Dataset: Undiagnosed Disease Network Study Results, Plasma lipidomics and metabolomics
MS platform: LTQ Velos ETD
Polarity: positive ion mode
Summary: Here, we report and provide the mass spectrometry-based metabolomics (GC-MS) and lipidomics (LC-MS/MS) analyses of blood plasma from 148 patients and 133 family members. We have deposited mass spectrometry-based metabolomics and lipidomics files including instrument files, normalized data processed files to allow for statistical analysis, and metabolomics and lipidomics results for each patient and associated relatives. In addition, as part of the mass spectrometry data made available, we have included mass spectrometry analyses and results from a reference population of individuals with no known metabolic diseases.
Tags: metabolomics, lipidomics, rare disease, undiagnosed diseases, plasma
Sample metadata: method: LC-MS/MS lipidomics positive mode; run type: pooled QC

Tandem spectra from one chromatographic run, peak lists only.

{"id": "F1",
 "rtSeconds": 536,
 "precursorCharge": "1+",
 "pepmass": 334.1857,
 "ms2": [[97.1217,33],[99.0429,18],[101.0242,28],[109.1308,11],[111.1227,13],[113.0965,23],[115.1336,22],[123.1214,15],[149.1185,13],[157.1436,27],[167.1582,12],[169.1136,23],[171.0813,25],[215.1849,23],[274.1832,17],[299.0932,23],[316.2308,65],[317.1490,100]]}

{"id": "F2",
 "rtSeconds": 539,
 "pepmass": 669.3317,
 "ms2": [[181.0258,4],[283.1087,5],[313.1199,12],[369.1822,57],[557.2061,33],[613.2688,100],[669.3299,93]]}

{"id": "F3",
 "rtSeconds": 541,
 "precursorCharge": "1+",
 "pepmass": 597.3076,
 "ms2": [[283.3257,30],[284.3257,12],[353.2258,11],[383.1766,10],[403.3852,31],[404.4037,100],[409.2840,10],[467.2510,28],[497.2499,12],[509.2784,16],[537.2610,25],[539.1578,18],[544.3990,80],[561.3657,46],[562.4107,25],[578.7153,28],[579.4840,95],[580.5245,40]]}

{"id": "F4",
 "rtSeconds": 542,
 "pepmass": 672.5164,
 "ms2": [[133.0858,30],[134.0892,4],[177.1121,8],[283.2628,93],[284.2662,100],[285.2692,56]]}

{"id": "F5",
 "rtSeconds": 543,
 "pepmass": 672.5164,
 "ms2": [[284.2637,7],[285.2797,5],[459.3216,6],[637.4624,4],[655.4979,100]]}

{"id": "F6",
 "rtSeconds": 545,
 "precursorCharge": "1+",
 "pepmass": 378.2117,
 "ms2": [[95.1306,15],[97.0385,40],[98.9880,61],[101.0806,19],[111.1241,39],[113.0948,17],[123.1109,15],[125.1226,11],[141.1153,20],[157.0824,41],[248.1095,25],[311.1967,11],[318.2788,24],[342.2506,14],[343.2306,13],[359.2828,16],[360.2518,100],[361.2286,84]]}

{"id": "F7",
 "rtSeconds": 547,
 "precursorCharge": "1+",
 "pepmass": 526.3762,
 "ms2": [[184.0786,27],[185.0540,10],[507.3856,100],[508.3603,56]]}

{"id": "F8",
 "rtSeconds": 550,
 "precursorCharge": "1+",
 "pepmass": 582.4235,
 "ms2": [[283.2706,21],[524.4128,22],[565.4646,100]]}

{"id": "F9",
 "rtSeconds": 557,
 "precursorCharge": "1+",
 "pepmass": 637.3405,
 "ms2": [[165.0312,14],[241.0624,7],[297.1251,12],[353.1876,98],[525.2191,25],[581.2810,100],[637.3420,99]]}

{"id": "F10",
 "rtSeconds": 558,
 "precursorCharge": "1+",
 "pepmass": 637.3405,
 "ms2": [[353.1897,11],[525.2217,5],[581.2906,100],[637.3431,19]]}

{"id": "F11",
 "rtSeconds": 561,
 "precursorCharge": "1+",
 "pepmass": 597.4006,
 "ms2": [[219.1955,100],[524.3344,4],[579.6372,12],[580.3830,18]]}

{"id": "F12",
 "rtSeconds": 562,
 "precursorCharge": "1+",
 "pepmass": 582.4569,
 "ms2": [[283.2801,23],[564.8117,11],[565.4741,100]]}
